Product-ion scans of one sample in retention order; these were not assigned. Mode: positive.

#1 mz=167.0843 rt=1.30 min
82.9262	7
84.9600	100
90.9063	14
90.9482	9
99.9483	10
102.9693	13
111.0461	10
120.0810	9
122.9869	12

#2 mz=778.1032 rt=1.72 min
157.0835	100
159.0510	9
473.1223	6
514.8508	8
582.8223	7
584.8621	9
636.0711	10
657.6949	5
668.8809	12
672.9366	11

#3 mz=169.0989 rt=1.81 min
78.9967	11
84.9594	100
86.0160	15
88.9080	9
88.9521	10
89.0622	15
102.9677	15
104.0583	9
108.9451	9
139.9422	8

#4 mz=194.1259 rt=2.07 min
107.0500	72
108.0528	15
122.9882	8
135.0439	100
152.9987	7
154.0542	8
167.9616	7
168.9190	8
169.0740	7
174.9493	7

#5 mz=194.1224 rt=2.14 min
107.0463	27
122.0892	9
135.0448	100
136.0481	16
162.0505	9
162.9299	9
167.9148	12
169.1398	11
174.9755	10
194.1237	31

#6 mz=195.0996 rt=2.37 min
100.9540	8
107.0491	55
108.0536	7
110.0840	8
133.0667	13
135.0441	100
136.0480	7
160.0132	8
171.9320	8
177.9261	7

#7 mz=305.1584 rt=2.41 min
107.0483	10
138.9265	11
144.9922	9
167.9890	10
176.1136	14
200.8958	9
231.0398	10
255.9242	11
264.9007	11
305.1590	100

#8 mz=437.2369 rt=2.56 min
132.8825	9
226.9162	9
300.9684	14
307.1940	12
321.1154	10
346.9449	9
370.0437	10
391.4149	10
435.2089	11
437.2343	100

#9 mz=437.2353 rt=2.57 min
84.9626	11
147.0800	11
179.0312	11
186.9427	14
192.1526	10
217.0034	10
261.9113	12
274.9392	10
353.9561	16
437.2379	100

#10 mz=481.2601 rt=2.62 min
297.9085	10
311.0007	11
324.8026	11
338.3655	10
343.8577	12
374.3821	11
394.9491	11
419.2354	11
426.8597	11
481.2647	100

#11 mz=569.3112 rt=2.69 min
195.0898	12
236.9222	12
278.9745	15
280.8839	15
380.9946	14
404.2913	17
465.9458	14
499.5282	16
542.6525	14
569.3166	100

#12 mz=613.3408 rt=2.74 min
134.9947	12
209.0730	13
336.8871	13
352.9439	12
396.2287	14
420.8614	14
433.8353	14
456.8345	13
496.4308	16
613.3415	100

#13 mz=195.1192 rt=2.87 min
99.0035	10
100.0768	15
102.9474	7
107.0485	45
116.0022	8
132.9624	11
135.0455	100
136.9307	7
152.8775	7
177.1055	10

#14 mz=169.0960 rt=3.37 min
84.9593	100
106.9608	12
109.0406	9
112.1104	9
116.9304	11
125.9901	11
126.9713	9
131.9724	9
143.0829	11
158.9737	12

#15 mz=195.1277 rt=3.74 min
91.0551	20
107.0484	61
135.0450	100
136.0460	8
139.0109	7
140.0611	8
155.0866	9
165.0162	9
169.1385	8
174.9779	8

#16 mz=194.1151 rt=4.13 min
90.9849	6
98.0615	7
107.0472	11
108.0498	6
118.9161	6
135.0453	100
136.0455	6
136.0650	11
164.9828	6
182.9574	9

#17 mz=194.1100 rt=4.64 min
79.0559	7
107.0507	50
109.9405	9
111.0534	7
114.9365	7
132.0434	10
135.0441	100
136.0477	7
137.0441	8
194.1136	9

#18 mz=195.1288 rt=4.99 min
81.9573	7
86.0613	7
101.9539	14
107.0486	68
135.0453	100
136.0468	10
138.9495	8
164.0993	10
167.9163	7
173.0073	7

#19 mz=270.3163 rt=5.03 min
127.8852	10
147.0058	9
159.9981	9
167.8384	8
183.0383	9
185.8790	10
186.2230	54
198.9308	8
203.9252	10
270.3179	100

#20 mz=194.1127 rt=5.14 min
77.0390	7
91.0577	11
107.0485	48
114.9126	8
135.0436	100
144.9157	10
165.0089	6
170.9478	9
179.0386	9

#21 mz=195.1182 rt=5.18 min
83.0071	10
84.9591	11
89.0349	9
91.0520	24
107.0487	84
133.0426	9
135.0439	100
136.0518	9
154.9844	8
195.1207	9

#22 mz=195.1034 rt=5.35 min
95.0492	30
107.0508	91
108.0517	16
108.9820	9
121.0280	13
135.0444	100
135.0704	9
138.9572	10
149.0596	19
168.0702	5

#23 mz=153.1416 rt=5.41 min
84.9614	18
109.0786	10
111.0906	9
125.1119	11
136.0744	9
153.1390	100

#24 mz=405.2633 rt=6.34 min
113.0613	11
130.9730	8
157.0529	10
169.1020	9
171.0650	9
206.1488	12
232.1325	8
402.3867	10
403.2496	10
405.2615	100

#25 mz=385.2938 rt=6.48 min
199.1783	7
204.0223	8
207.0376	6
225.0521	9
235.0957	7
284.2654	6
323.1420	5
337.0616	9
383.2790	9
385.2953	100

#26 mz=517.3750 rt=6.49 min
120.9853	6
135.0916	6
176.0373	6
205.0894	7
213.1559	6
274.2831	11
316.1937	7
459.3228	12
515.3500	12
517.3715	100

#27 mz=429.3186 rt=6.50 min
90.9759	21
158.9629	28
176.1497	4
210.1875	3
296.9099	5
311.3027	7
371.2414	2
403.1842	3
427.3065	10
429.3195	100

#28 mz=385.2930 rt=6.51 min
167.0584	6
174.0644	5
207.0341	12
223.0622	16
223.8905	6
225.0447	34
227.0179	5
281.0504	11
299.0638	23
385.2942	100

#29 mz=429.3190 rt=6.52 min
90.9772	39
116.0742	3
128.9547	6
158.9641	25
176.0389	3
226.9499	16
300.1734	3
311.2917	5
427.2966	5
429.3192	100

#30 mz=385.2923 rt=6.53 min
167.0556	8
184.8905	8
207.0334	10
223.0624	24
225.0432	36
227.0225	8
281.0506	9
299.0600	18
370.0497	7
385.2931	100

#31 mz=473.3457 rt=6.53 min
90.9753	5
123.0419	3
128.9483	3
144.9356	3
200.9535	18
241.2374	3
248.0427	3
319.2367	3
416.3174	3
473.3439	100

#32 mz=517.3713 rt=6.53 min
128.9517	18
158.9666	6
176.0672	7
197.0775	6
198.9545	8
243.0170	7
272.2567	6
445.2388	6
459.3367	10
517.3694	100

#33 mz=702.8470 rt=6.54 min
140.9609	11
158.9628	33
159.9695	9
226.9518	100
242.9592	9
362.8662	11
362.9247	24
493.0460	12
637.1118	11
657.7678	11

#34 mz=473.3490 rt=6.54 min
129.0581	5
138.9984	4
145.0234	5
151.1486	4
178.0609	7
200.9541	25
226.9472	10
471.2843	5
471.3332	6
473.3490	100

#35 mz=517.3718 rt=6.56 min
128.9550	54
174.9547	16
175.0392	10
206.1149	13
248.0866	11
252.8837	9
284.2683	11
379.2443	9
515.3600	19
517.3699	100

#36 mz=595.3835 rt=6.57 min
105.0336	9
201.9552	9
326.8987	12
327.2402	9
341.2343	13
409.1019	10
592.3846	12
593.3286	10
593.4051	14
595.3819	100

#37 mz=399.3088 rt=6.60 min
102.0428	8
128.9507	8
129.9494	7
201.1559	8
204.7596	7
230.1010	9
287.1247	14
357.1578	11
397.2897	20
399.3105	100

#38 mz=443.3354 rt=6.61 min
109.1008	4
128.9062	4
128.9505	4
184.2032	3
184.8907	6
204.9222	3
212.2365	8
425.2289	4
441.3199	11
443.3355	100

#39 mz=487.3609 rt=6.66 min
228.2318	7
229.2354	4
246.2374	2
256.2633	4
283.2646	10
284.2655	2
311.2986	2
312.3024	2
485.3380	5
487.3607	100

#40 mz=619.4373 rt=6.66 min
163.1721	10
351.9626	12
413.9740	15
415.9673	15
455.9905	11
475.9917	25
477.9943	21
540.0050	43
558.0167	20
619.4404	100

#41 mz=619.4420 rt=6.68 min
90.9752	9
391.9712	10
413.9735	10
455.9867	13
457.9779	12
475.9945	15
477.9895	40
539.9999	37
558.0225	16
619.4379	100

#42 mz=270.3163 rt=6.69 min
88.0743	11
143.0848	7
173.0936	7
183.1114	4
186.2195	21
227.0984	7
230.1373	8
231.1628	6
254.2502	10
270.3175	100

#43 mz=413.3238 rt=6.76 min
83.0493	7
119.0848	15
128.9545	10
181.1633	9
343.2107	7
357.1523	19
395.3227	8
411.2667	11
411.3074	8
413.3281	100

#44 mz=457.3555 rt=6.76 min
109.0643	6
184.8914	26
212.2011	6
249.0973	7
250.8829	6
393.2009	6
397.3367	7
425.1013	6
455.1979	7
457.3513	100

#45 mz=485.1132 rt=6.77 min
90.9751	6
118.9717	11
200.1991	9
228.2351	16
255.2399	9
256.2607	7
282.8921	7
283.2784	10
301.0626	6
485.1088	100

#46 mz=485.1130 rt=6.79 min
128.9526	4
213.0079	2
228.2339	6
256.2628	2
277.1797	2
283.2672	3
284.2927	3
301.0622	2
345.0284	2
485.1118	100

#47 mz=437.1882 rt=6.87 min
149.0242	7
165.0164	6
182.8710	6
184.8915	30
303.1745	7
394.3611	5
434.2588	6
434.3042	5
434.3878	10
437.1910	100

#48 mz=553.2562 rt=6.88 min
158.9666	5
226.9487	6
311.2974	5
312.2917	4
382.2205	5
419.1901	9
533.8439	6
550.6286	14
551.6334	7
553.2565	100

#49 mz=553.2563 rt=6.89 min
90.9773	5
270.2448	4
283.2700	4
298.3518	4
300.1033	4
419.1904	12
511.3153	3
550.6326	14
551.6289	3
553.2548	100

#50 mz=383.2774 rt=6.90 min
82.9453	9
135.1177	7
151.0728	6
196.0580	7
289.1307	7
297.1053	7
323.1684	8
357.1632	7
367.2072	9
383.2758	100

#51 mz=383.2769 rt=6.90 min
101.0568	10
130.0497	11
143.0849	13
147.0035	9
186.8915	9
209.0727	8
273.0495	10
341.2126	7
365.2011	10
383.2776	100

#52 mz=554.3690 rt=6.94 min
200.9500	19
216.9226	33
226.9535	27
284.8100	22
333.2916	17
419.1710	18
469.0056	14
550.6208	18
551.6310	35
554.3684	100

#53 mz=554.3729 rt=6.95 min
82.9465	18
128.9498	11
158.9614	9
216.9274	17
226.9471	11
264.9297	11
551.3708	12
551.6242	24
552.6333	10
554.3729	100

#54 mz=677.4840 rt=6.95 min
90.9768	5
200.9540	100
226.8785	5
233.0577	6
336.9280	19
342.7769	4
353.0417	5
371.1661	4
607.4319	4
677.4769	25

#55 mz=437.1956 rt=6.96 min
90.9776	5
184.8909	43
191.0691	5
221.1582	6
251.0671	6
252.8807	7
333.2359	5
371.1644	6
435.3065	10
437.1937	100

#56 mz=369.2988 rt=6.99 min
184.8904	10
185.8854	5
231.9781	5
257.1137	5
286.0072	5
300.9093	5
301.0052	6
328.6532	5
367.1630	5
369.2990	100

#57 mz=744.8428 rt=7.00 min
90.9797	5
158.9677	7
200.9524	100
201.9538	7
216.9216	5
226.9526	30
336.8494	5
336.9269	44
404.9122	17
499.1550	5

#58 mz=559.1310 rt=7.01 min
90.9749	4
158.9657	6
184.8902	3
216.9195	6
225.0476	4
283.2663	5
311.2964	8
312.3041	4
358.0646	3
559.1312	100

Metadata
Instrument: maXis
Run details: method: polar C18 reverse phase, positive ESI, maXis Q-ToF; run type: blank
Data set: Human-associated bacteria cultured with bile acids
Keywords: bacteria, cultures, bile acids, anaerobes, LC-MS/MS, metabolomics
